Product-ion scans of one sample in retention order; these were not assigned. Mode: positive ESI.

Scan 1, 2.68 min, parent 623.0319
623.0314:100 558.0161:22 541.0094:8 540.0061:82 477.9904:25 475.9933:15 455.9880:12 415.9732:10 413.9747:9 393.9702:13 351.9621:6 331.9547:7 289.9449:6 245.9442:4 125.0604:4

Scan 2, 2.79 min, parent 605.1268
589.0492:8 571.0285:13 557.0115:5 556.0106:12 545.0532:9 544.0472:6 518.0620:7 349.0007:8 330.0682:15 329.0639:100 312.0584:8 311.0548:65 301.0719:6 299.0547:19 285.0183:6 259.0611:6 233.0799:6 156.0106:11

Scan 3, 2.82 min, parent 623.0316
623.0319:100 558.0181:23 541.0093:10 540.0051:72 477.9901:26 475.9941:15 457.9813:5 455.9881:15 415.9707:11 413.9764:7 393.9696:19 351.9588:6 337.1053:4 333.9492:6 331.9540:9 331.1619:7 287.9482:5 204.9764:4

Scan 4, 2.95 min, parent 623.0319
623.0320:100 558.0179:29 541.0066:7 540.0065:84 478.9957:4 477.9877:32 475.9919:21 457.9852:5 455.9867:18 415.9702:7 413.9781:12 393.9731:12 353.9532:7 351.9620:4 337.1140:4 331.9570:8 274.9383:4 269.9341:4

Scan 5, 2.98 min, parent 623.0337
623.0331:100 558.0167:25 541.0074:9 540.0043:85 478.9856:5 477.9894:30 475.9955:20 457.9798:4 455.9871:15 415.9726:8 413.9753:9 393.9716:12 353.9580:4 351.9585:4 331.9553:11 289.9449:6 269.9365:4 125.9922:4

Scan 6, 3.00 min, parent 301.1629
283.0620:14 273.0639:35 255.0667:69 240.0427:21 229.0737:37 228.0733:20 227.0709:100 213.0520:18 212.0483:64 211.0742:14 199.0753:23 184.0501:20 165.0875:13 163.0725:96 135.0819:27 111.0453:14 107.0860:53 85.0291:15

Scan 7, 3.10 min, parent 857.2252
302.0732:15 301.0698:100 283.0593:6 261.0774:4 257.0801:17

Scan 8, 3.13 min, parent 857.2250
583.0835:5 538.1046:4 537.1595:3 455.1555:4 445.1082:11 405.1101:4 303.0788:6 302.0747:15 301.0685:100 300.1378:4 283.0602:7 265.1091:5 258.0816:6 257.0778:21 245.0799:5 243.0666:6 206.0552:4 139.0381:3

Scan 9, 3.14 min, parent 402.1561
402.1557:7 371.1317:6 370.1302:26 326.1406:4 299.0939:11 225.0964:11 224.0930:100 223.0627:3 207.0849:8 206.0826:54 180.0664:10 178.0874:9 162.0561:11 150.0924:5 134.0612:8

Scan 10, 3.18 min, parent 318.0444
318.0422:6 302.0356:7 301.0382:17 300.0340:100 272.0371:5 257.0471:14 256.0434:19 244.0462:9 231.0664:19 229.0499:3 215.0728:7 203.0728:10 191.0713:3 185.0577:3 176.0721:3 165.0186:4 123.0811:4 123.0423:3

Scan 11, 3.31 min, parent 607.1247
607.1226:24 577.0975:25 575.1000:26 432.0637:14 431.0583:53 430.0614:25 429.0637:100 413.0504:22 411.0497:17 400.1100:15 399.1073:77 365.1227:12 315.0849:24 309.1655:10 291.0848:28 261.0414:12 223.0616:14 209.0799:11

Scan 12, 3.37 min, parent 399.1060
399.1084:4 234.0879:6 233.0821:31 211.1150:5 205.0873:40 192.0755:7 191.0716:100 173.0600:4 162.0686:4 161.0590:4 151.0394:14 148.0536:3 147.0445:4 121.0664:5

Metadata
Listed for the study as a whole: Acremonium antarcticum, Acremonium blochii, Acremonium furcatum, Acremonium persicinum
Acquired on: impact HD
Preparation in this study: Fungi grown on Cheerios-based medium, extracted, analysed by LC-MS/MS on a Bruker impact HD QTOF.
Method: LC-MS/MS, Bruker impact HD
Medium: Cheerios-based medium
Data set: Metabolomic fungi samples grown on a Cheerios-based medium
